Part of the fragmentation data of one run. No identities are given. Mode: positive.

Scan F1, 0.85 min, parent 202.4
57.1 3.5%; 62.1 23.2%; 81.2 2.1%; 84.2 2.6%; 85.1 6.7%; 102.2 58.7%; 123.2 3.5%; 202.4 100.0%

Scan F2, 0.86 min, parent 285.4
138.2 1.7%; 173.5 1.3%; 195.3 2.8%; 197.3 19.3%; 224.3 10.7%; 225.3 10.9%; 226.4 4.6%; 239.3 15.7%; 239.4 8.6%; 244.3 3.8%; 252.4 12.1%; 253.4 2.1%; 270.4 17.3%; 285.4 1.6%; 285.4 100.0%; 285.5 1.3%

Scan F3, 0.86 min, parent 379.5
97.1 1.3%; 98.2 1.8%; 126.2 4.5%; 138.2 7.3%; 144.2 1.6%; 168.2 2.7%; 173.5 2.8%; 186.3 2.3%; 203.3 2.4%; 204.3 2.4%; 217.3 2.7%; 232.3 15.8%; 250.3 18.9%; 347.4 2.0%; 379.5 100.0%; 379.5 2.6%; 379.6 6.7%; 379.6 2.0%

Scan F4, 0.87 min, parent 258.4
104.2 16.8%; 173.5 8.3%; 181.3 5.4%; 183.3 5.9%; 184.3 90.2%; 185.3 20.9%; 199.3 7.0%; 208.3 6.0%; 211.3 5.9%; 212.2 4.7%; 212.3 14.5%; 213.3 32.3%; 217.3 22.0%; 223.3 16.5%; 244.3 100.0%; 258.4 62.5%; 258.4 7.2%

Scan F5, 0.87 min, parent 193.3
57.1 37.0%; 59.1 4.6%; 61.1 15.3%; 65.1 7.2%; 71.1 9.4%; 71.1 31.3%; 75.1 3.1%; 99.1 5.0%; 103.1 16.2%; 113.2 6.8%; 131.2 100.0%; 193.3 4.5%; 193.3 6.4%; 193.3 3.4%

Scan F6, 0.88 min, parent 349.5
126.2 5.3%; 135.2 3.8%; 138.2 7.1%; 152.2 3.7%; 181.2 2.7%; 194.3 3.7%; 211.3 3.1%; 257.4 3.4%; 290.4 5.2%; 299.4 3.4%; 313.4 2.9%; 316.4 4.7%; 317.4 3.0%; 331.5 7.7%; 332.5 3.3%; 349.5 69.3%; 349.5 100.0%; 349.5 14.1%

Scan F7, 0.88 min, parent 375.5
85.1 2.3%; 138.2 3.2%; 184.3 2.9%; 244.3 4.3%; 256.4 5.7%; 257.4 4.3%; 285.4 2.5%; 310.4 6.4%; 311.4 2.5%; 315.4 3.9%; 316.4 8.6%; 331.5 15.6%; 342.5 4.1%; 358.5 2.5%; 360.5 3.8%; 375.5 3.9%; 375.5 2.8%; 375.5 100.0%

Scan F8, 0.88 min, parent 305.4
84.1 5.9%; 96.1 4.7%; 126.2 5.7%; 152.2 4.1%; 173.5 10.9%; 183.0 4.2%; 185.1 4.4%; 224.1 6.0%; 242.1 6.5%; 273.3 4.1%; 287.4 6.4%; 287.4 8.2%; 305.4 100.0%; 305.4 29.9%; 305.4 18.8%; 305.5 25.9%; 305.5 6.8%; 305.5 27.9%

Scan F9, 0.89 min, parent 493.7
126.2 2.7%; 138.2 2.7%; 173.5 2.3%; 194.3 2.4%; 258.4 8.2%; 269.4 3.8%; 289.4 2.4%; 293.4 2.7%; 347.5 21.3%; 348.5 4.4%; 361.5 13.2%; 362.5 3.3%; 401.6 2.3%; 493.5 2.3%; 493.6 2.6%; 493.6 3.2%; 493.7 100.0%; 493.7 3.3%

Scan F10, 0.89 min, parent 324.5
74.1 15.0%; 85.1 23.5%; 87.1 10.6%; 88.2 8.4%; 97.1 9.9%; 98.2 8.4%; 127.2 12.3%; 130.2 32.6%; 144.2 9.5%; 146.2 13.2%; 160.3 17.2%; 274.4 13.3%; 288.4 8.0%; 292.4 32.8%; 306.5 44.8%; 324.5 13.5%; 324.5 100.0%; 324.5 13.7%

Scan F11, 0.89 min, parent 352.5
60.1 8.9%; 69.1 7.8%; 74.1 9.4%; 83.1 7.8%; 85.1 12.5%; 88.2 11.5%; 97.1 11.0%; 98.2 9.1%; 99.1 7.4%; 116.2 9.1%; 132.2 9.3%; 160.3 8.1%; 173.5 14.0%; 174.3 41.1%; 188.3 7.6%; 352.5 13.6%; 352.5 29.5%; 352.5 100.0%

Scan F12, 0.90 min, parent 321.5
84.1 8.3%; 85.1 4.4%; 98.2 8.2%; 134.2 9.3%; 135.2 8.5%; 162.3 18.7%; 194.3 16.0%; 230.3 7.9%; 235.3 10.2%; 253.4 11.0%; 262.4 12.5%; 285.4 9.1%; 289.4 12.8%; 303.5 26.3%; 304.4 13.3%; 321.4 16.0%; 321.5 24.6%; 321.5 100.0%

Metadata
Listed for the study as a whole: Synechococcus, environmental samples
MS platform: Orbitrap ID-X
Preparation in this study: Solid-phase extraction (PPL) of marine DOM and algal extracts; LC-MS/MS on Orbitrap ID-X, positive mode, data-dependent MS2.
Sample: method: Orbitrap ID-X, positive mode, MS2; extract: PPL solid-phase extraction; material: marine dissolved organic matter
Title: DOM Interlab-LCMS 2021 - lab13
Keywords: DOM, Interlab study
Accession: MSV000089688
